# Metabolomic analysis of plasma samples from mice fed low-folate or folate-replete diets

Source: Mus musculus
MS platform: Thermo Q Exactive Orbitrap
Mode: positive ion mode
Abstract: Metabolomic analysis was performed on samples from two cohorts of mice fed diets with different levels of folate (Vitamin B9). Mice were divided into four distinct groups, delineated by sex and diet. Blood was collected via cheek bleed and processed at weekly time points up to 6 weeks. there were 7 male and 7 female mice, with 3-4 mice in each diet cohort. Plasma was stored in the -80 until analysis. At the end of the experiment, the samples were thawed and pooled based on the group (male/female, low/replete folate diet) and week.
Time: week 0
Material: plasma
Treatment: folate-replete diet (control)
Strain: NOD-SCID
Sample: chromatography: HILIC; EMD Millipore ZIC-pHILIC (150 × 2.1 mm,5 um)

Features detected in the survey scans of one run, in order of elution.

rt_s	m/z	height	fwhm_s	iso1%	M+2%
175	202.255	3.6e5	13	-	-
175	285.144	1.2e5	42	-	-
175	213.066	8.1e4	14	-	-
176	369.351	5.2e5	147	38	-
176	160.043	3.4e5	9	-	-
176	174.055	2.4e5	27	-	-
176	137.082	2.0e5	11	-	-
176	144.102	1.7e5	50	-	-
176	251.047	1.3e5	36	-	-
176	89.618	1.1e5	30	-	-
176	258.170	1.1e5	38	-	-
176	265.118	9.5e4	25	-	-
176	178.108	8.6e4	12	-	-
177	136.039	7.9e5	5	-	-
177	402.212	5.8e5	9	23	-
177	155.082	5.7e5	15	-	-
177	158.081	3.5e5	26	-	-
177	202.102	2.8e5	13	-	-
177	84.508	1.6e5	6	-	-
177	304.165	1.6e5	27	-	-
177	233.092	1.3e5	13	-	-
177	275.106	1.1e5	20	-	-
177	119.086	1.0e5	7	-	-
178	257.149	5.7e5	72	-	-
178	118.065	4.1e5	21	-	-
178	206.175	3.4e5	18	-	-
178	173.081	2.2e5	20	-	-
178	181.061	2.0e5	19	-	-
178	448.217	1.6e5	13	-	-
178	137.071	1.1e5	24	-	-
178	193.072	1.0e5	15	-	-
178	213.160	1.0e5	10	-	-
178	273.085	9.8e4	19	-	-
178	79.021	9.5e4	9	-	-
178	175.148	8.6e4	23	-	-
179	251.103	8.8e5	25	15	-
179	105.033	3.9e5	18	-	-
179	225.069	2.9e5	13	-	-
179	83.049	2.9e5	27	-	-
179	235.118	2.6e5	18	-	-
179	314.180	1.5e5	50	-	-
179	283.165	1.2e5	31	-	-
179	224.128	9.6e4	14	-	-
179	273.160	9.3e4	18	-	-
179	470.251	9.2e4	7	-	-
179	911.477	8.9e4	20	-	-
179	455.178	8.6e4	29	-	-
181	127.050	9.4e5	17	-	-
181	180.066	4.8e5	20	-	-
181	212.015	1.4e5	27	-	-
181	126.055	1.3e5	23	-	-
181	243.102	1.3e5	26	-	-
181	172.153	1.2e5	139	-	-
181	636.165	1.2e5	12	-	-
181	79.041	1.0e5	8	-	-
181	164.082	1.0e5	7	-	-
181	90.065	9.8e4	18	-	-
182	441.115	1.7e5	18	-	-
182	226.107	1.3e5	116	-	-
182	168.066	1.2e5	25	-	-
182	398.193	1.1e5	26	-	-
182	296.160	8.9e4	24	-	-
182	794.603	8.4e4	17	-	-
183	123.060	4.4e5	11	-	-
183	124.052	4.4e5	11	-	-
183	123.059	3.5e5	10	-	-
183	186.076	3.0e5	14	-	-
183	235.080	2.4e5	80	-	-
183	130.050	1.4e5	60	-	-
183	297.154	1.3e5	15	-	-
183	104.053	1.1e5	12	-	-
183	155.070	9.8e4	29	-	-
183	123.063	9.6e4	6	-	-
183	286.140	9.2e4	16	-	-
183	371.101	8.3e4	19	-	-
184	436.160	8.0e5	23	23	-
184	177.066	4.1e5	12	-	-
184	277.118	2.2e5	14	-	-
184	175.048	1.8e5	11	-	-
184	133.032	1.6e5	18	-	-
184	146.063	1.5e5	21	-	-
184	152.107	1.3e5	44	-	-
184	209.129	1.2e5	24	-	-
184	380.173	1.1e5	84	-	-
184	125.062	1.1e5	8	-	-
184	339.155	1.0e5	10	-	-
184	875.787	9.9e4	23	-	-
185	154.097	8.8e5	12	-	-
185	160.097	8.5e5	16	9	-
185	225.110	5.2e5	21	-	-
185	149.096	2.4e5	23	-	-
185	115.050	2.1e5	10	-	-
185	174.058	1.9e5	19	-	-
185	135.081	1.3e5	23	-	-
185	176.118	1.2e5	17	-	-
185	295.165	1.1e5	21	-	-
185	141.102	8.6e4	12	-	-
185	121.101	8.4e4	20	-	-
185	828.550	8.4e4	37	-	-
187	192.069	7.9e5	25	-	-
187	150.058	7.8e5	14	8	-
187	188.071	6.7e5	18	-	-
187	167.107	5.5e5	25	-	-
187	212.085	4.1e5	83	-	-
187	229.097	3.7e5	17	-	-
187	185.117	1.7e5	36	-	-
187	203.128	1.6e5	21	-	-
187	107.070	1.5e5	23	-	-
187	214.051	1.1e5	18	-	-
187	137.060	1.1e5	18	-	-
187	197.092	1.1e5	18	-	-
187	153.072	9.8e4	8	-	-
187	203.110	9.5e4	17	-	-
187	216.123	8.6e4	13	-	-
187	139.098	8.0e4	16	-	-
188	86.060	6.9e5	17	-	-
188	205.097	3.2e5	16	-	-
188	157.170	3.2e5	42	-	-
188	97.040	1.7e5	12	-	-
188	200.083	1.6e5	17	-	-
188	212.175	1.5e5	24	-	-
188	162.055	1.2e5	21	-	-
188	812.672	8.6e4	24	-	-
188	828.082	8.5e4	22	-	-
189	280.154	3.1e5	21	-	-
189	220.108	1.9e5	20	-	-
189	122.060	1.4e5	16	-	-
189	171.102	8.1e4	16	-	-
189	96.044	8.1e4	6	-	-
190	247.173	6.2e5	21	-	-
190	228.232	2.5e5	36	-	-
190	179.104	2.5e5	14	-	-
190	259.108	1.6e5	16	-	-
190	251.000	9.9e4	24	-	-
190	156.065	9.7e4	8	-	-
190	230.102	8.8e4	19	-	-
190	165.102	8.7e4	13	-	-
190	189.074	8.6e4	14	-	-
191	142.123	5.8e5	29	-	-
191	192.087	5.6e5	11	-	-
191	159.092	4.0e5	17	-	-
191	239.175	2.6e5	22	-	-
191	254.102	2.2e5	19	-	-
191	229.118	2.0e5	54	-	-
191	87.511	1.7e5	11	-	-
191	196.043	1.2e5	16	-	-
191	305.160	1.2e5	25	-	-
191	285.064	8.4e4	13	-	-
193	104.071	7.1e5	88	-	-
193	250.093	3.6e5	14	-	-
193	269.090	2.1e5	16	-	-
193	405.199	1.9e5	82	-	-
193	391.157	1.3e5	39	-	-
193	140.071	1.1e5	124	-	-
193	184.108	1.1e5	20	-	-
193	202.050	1.0e5	12	-	-
193	164.082	9.7e4	13	-	-
193	166.123	9.5e4	86	-	-
193	246.134	8.9e4	47	-	-
194	168.069	6.5e5	81	-	-
194	123.048	2.3e5	16	-	-
194	242.223	1.6e5	42	-	-
194	84.508	1.3e5	5	-	-
195	270.315	6.2e5	60	24	-
195	146.081	3.3e5	24	-	-
195	253.128	2.5e5	35	-	-
195	223.118	2.0e5	24	-	-
195	125.096	1.9e5	31	-	-
195	449.108	1.8e5	29	-	-
195	165.077	1.2e5	14	-	-
195	193.159	1.1e5	83	-	-
195	184.170	1.1e5	40	-	-
195	219.123	1.0e5	35	-	-
195	73.076	8.2e4	12	-	-
196	128.071	7.2e5	92	-	-
196	188.128	4.0e5	29	-	-
196	87.044	1.3e5	36	-	-
196	322.847	1.1e5	34	-	-
196	232.118	1.0e5	87	-	-
196	229.199	9.3e4	87	-	-
197	272.186	1.6e5	37	-	-
197	157.097	1.4e5	47	-	-
197	441.224	1.3e5	22	-	-
197	212.078	8.7e4	5	-	-
197	175.148	8.4e4	14	-	-
199	99.044	4.8e5	11	-	-
199	124.112	3.4e5	30	-	-
199	174.149	2.7e5	19	-	-
199	98.060	2.1e5	12	-	-
199	112.076	1.1e5	19	-	-
199	448.095	8.2e4	19	-	-
200	263.139	2.4e5	48	-	-
200	71.049	1.2e5	17	-	-
200	84.508	1.1e5	7	-	-
200	142.098	1.0e5	55	-	-
201	461.107	3.3e5	37	-	-
201	178.053	2.3e5	22	-	-
201	76.039	1.8e5	24	-	-
201	87.511	1.5e5	10	-	-
201	270.154	1.1e5	30	-	-
201	186.087	8.7e4	6	-	-
201	86.951	8.2e4	7	-	-
204	244.154	2.5e5	24	-	-
204	269.149	2.4e5	41	-	-
204	212.013	1.8e5	92	-	-
204	177.055	1.5e5	29	-	-
204	190.017	1.4e5	12	-	-
204	110.060	1.3e5	14	-	-
204	120.056	1.1e5	19	-	-
204	462.111	1.0e5	28	-	-
204	183.077	9.0e4	14	-	-
204	240.123	8.1e4	14	-	-
204	770.567	8.1e4	12	-	-
206	188.092	2.2e5	32	-	-
206	167.074	1.5e5	14	-	-
206	280.137	1.0e5	20	-	-
206	218.103	8.2e4	14	-	-
208	287.160	1.6e5	40	-	-
208	204.066	9.9e4	10	-	-
208	248.029	9.1e4	11	-	-
208	158.060	8.5e4	18	-	-
209	447.092	3.0e5	29	-	-
210	285.101	1.6e5	31	-	-
210	373.052	1.1e5	35	-	-
210	325.139	9.8e4	43	-	-
210	137.096	9.7e4	95	-	-
210	114.128	8.9e4	20	-	-
210	86.951	8.7e4	86	-	-
212	286.103	1.1e6	18	9	-
212	127.039	7.4e5	17	-	-
212	263.102	6.4e5	25	15	-
212	211.144	4.4e5	20	-	-
212	212.106	3.2e5	82	-	-
212	272.124	1.6e5	26	-	-
212	261.121	1.2e5	81	-	-
212	470.251	1.1e5	20	-	-
212	207.074	9.9e4	8	-	-
212	210.899	9.3e4	59	-	-
212	255.074	9.1e4	16	-	-
212	271.166	8.9e4	89	-	-
212	172.072	8.8e4	22	-	-
212	193.143	8.2e4	13	-	-
213	112.051	7.4e5	19	-	-
213	210.080	3.7e5	23	-	-
213	285.084	2.2e5	25	-	-
213	387.067	1.6e5	51	-	-
213	162.076	8.7e4	24	-	-
214	109.032	3.0e5	13	-	-
214	242.284	1.3e5	43	-	-
214	150.091	1.2e5	20	-	-
214	212.016	1.1e5	11	-	-
215	208.101	1.1e5	18	-	-
215	281.149	9.6e4	47	-	-
216	250.051	6.1e5	82	-	-
216	308.085	2.4e5	14	-	-
216	84.508	1.1e5	14	-	-
216	190.144	8.9e4	30	-	-
216	198.087	8.8e4	34	-	-
216	280.263	8.5e4	11	-	-
218	113.071	3.3e5	17	-	-
218	165.102	9.2e4	20	-	-
218	246.153	8.4e4	23	-	-
219	102.055	3.6e5	230	-	-
219	389.083	3.2e5	23	-	-
219	195.077	2.1e5	23	-	-
219	113.035	2.0e5	19	-	-
219	171.065	1.4e5	19	-	-
219	84.044	1.3e5	113	-	-
219	468.236	1.2e5	37	-	-
219	141.066	1.0e5	40	-	-
219	84.056	1.0e5	22	-	-
219	137.082	8.3e4	35	-	-
220	240.102	4.1e5	19	-	-
220	377.145	3.7e5	26	19	-
220	228.069	3.1e5	31	-	-
220	186.076	2.2e5	23	-	-
220	445.165	9.4e4	61	-	-
221	103.087	3.0e5	12	-	-
221	241.105	1.2e5	24	-	-
222	120.044	3.0e5	19	-	-
222	319.165	1.7e5	26	-	-
222	206.093	9.4e4	18	-	-
222	149.071	8.6e4	64	-	-
224	245.149	5.6e5	43	-	-
224	85.028	2.4e5	22	-	-
224	283.103	1.2e5	19	-	-
224	232.061	9.8e4	28	-	-
224	143.154	9.7e4	26	-	-
224	371.101	8.1e4	24	-	-
225	283.140	1.4e5	37	-	-
225	161.096	1.0e5	117	-	-
226	232.142	1.6e5	22	-	-
226	128.954	1.5e5	74	-	-
226	282.145	1.2e5	35	-	-
226	178.090	1.0e5	23	-	-
226	185.027	9.2e4	10	-	-
226	196.097	9.1e4	45	-	-
226	100.112	8.5e4	40	-	-
227	151.061	5.3e5	18	-	-
227	118.123	3.8e5	17	-	-
227	229.155	2.7e5	45	-	-
227	180.088	1.3e5	18	-	-
227	382.149	1.3e5	33	-	-
227	241.093	1.2e5	13	-	-
227	233.152	1.2e5	30	-	-
227	310.165	1.1e5	30	-	-
227	213.160	8.0e4	82	-	-
229	150.113	6.9e5	24	-	-
230	84.508	9.1e4	10	-	-
230	215.048	8.7e4	17	-	-
231	271.075	7.7e5	24	14	-
231	167.082	3.5e5	33	-	-
231	124.039	2.6e5	22	-	-
231	312.130	1.3e5	20	-	-
231	132.102	9.3e4	24	-	-
232	264.126	1.5e5	24	-	-
235	215.103	1.1e5	45	-	-
235	202.017	1.0e5	18	-	-
236	146.060	3.4e5	21	-	-
236	122.060	1.0e5	20	-	-
236	275.075	9.6e4	7	-	-
237	282.010	2.0e5	13	-	-
237	209.102	1.8e5	30	-	-
237	170.064	1.1e5	19	-	-
237	174.076	1.0e5	55	-	-
237	98.060	8.6e4	52	-	-
238	255.134	2.5e5	37	-	-
238	311.160	1.4e5	55	-	-
238	175.148	9.9e4	42	-	-
239	231.134	7.6e5	37	-	-
239	192.065	1.7e5	23	-	-
239	874.783	1.7e5	94	71	-
239	120.066	1.2e5	19	-	-
239	902.814	1.0e5	70	-	-
239	313.139	1.0e5	33	-	-
240	253.093	6.1e5	15	-	-
240	400.244	3.6e5	192	-	-
240	193.134	3.3e5	194	-	-
240	356.041	1.0e5	13	-	-
242	85.076	9.1e5	5	-	-
242	169.061	7.8e5	27	-	-
242	188.071	3.9e5	14	-	-
242	123.964	2.0e5	143	-	-
242	110.071	1.8e5	62	-	-
242	276.180	1.3e5	26	-	-
242	430.380	1.1e5	15	-	-
242	84.056	1.0e5	13	-	-
243	151.087	2.0e5	14	-	-
243	876.798	1.7e5	73	-	-
243	247.087	1.6e5	9	-	-
243	256.118	1.4e5	25	-	-
243	156.042	1.1e5	11	-	-
243	313.983	9.8e4	14	-	-
243	208.097	9.4e4	22	-	-
243	299.007	8.7e4	16	-	-
244	257.981	7.0e5	16	8	-
244	160.076	2.8e5	15	-	-
244	222.076	2.2e5	14	-	-
244	133.052	2.0e5	12	-	-
244	175.087	1.9e5	12	-	-
244	118.065	1.9e5	19	-	-
244	227.103	1.8e5	36	-	-
244	351.017	1.8e5	15	-	-
244	132.044	1.4e5	9	-	-
244	249.102	1.2e5	7	-	-
244	402.223	9.5e4	31	-	-
244	286.140	9.1e4	25	-	-
244	898.784	8.3e4	34	-	-
245	276.196	4.8e5	191	-	-
245	365.207	4.5e5	210	-	-
245	103.955	4.3e5	148	-	-
245	265.097	3.4e5	11	27	-
245	313.176	3.3e5	184	-	-
245	161.137	1.9e5	19	-	-
245	243.134	1.9e5	39	-	-
245	254.102	1.9e5	15	-	-
245	273.954	1.8e5	15	-	-
245	170.081	1.6e5	45	-	-
245	87.511	1.3e5	21	-	-
245	84.508	9.9e4	12	-	-
246	383.217	8.4e5	189	-	-
246	469.068	1.1e5	20	-	-
246	188.165	1.1e5	34	-	-
247	224.092	9.5e5	21	17	-
247	184.061	1.4e5	21	-	-
247	152.082	1.3e5	27	-	-
247	900.799	1.3e5	124	-	-
247	872.768	1.2e5	67	-	-
247	208.191	1.0e5	110	-	-
247	139.075	9.8e4	43	-	-
247	119.049	9.7e4	18	-	-
247	244.118	9.1e4	80	-	-
249	136.076	8.5e5	20	-	-
249	134.096	2.3e5	30	-	-
249	165.055	1.4e5	19	-	-
249	148.047	1.3e5	14	-	-
249	167.101	8.3e4	50	-	-
250	182.081	4.9e5	19	-	-
250	178.086	4.2e5	20	-	-
250	257.113	3.7e5	21	-	-
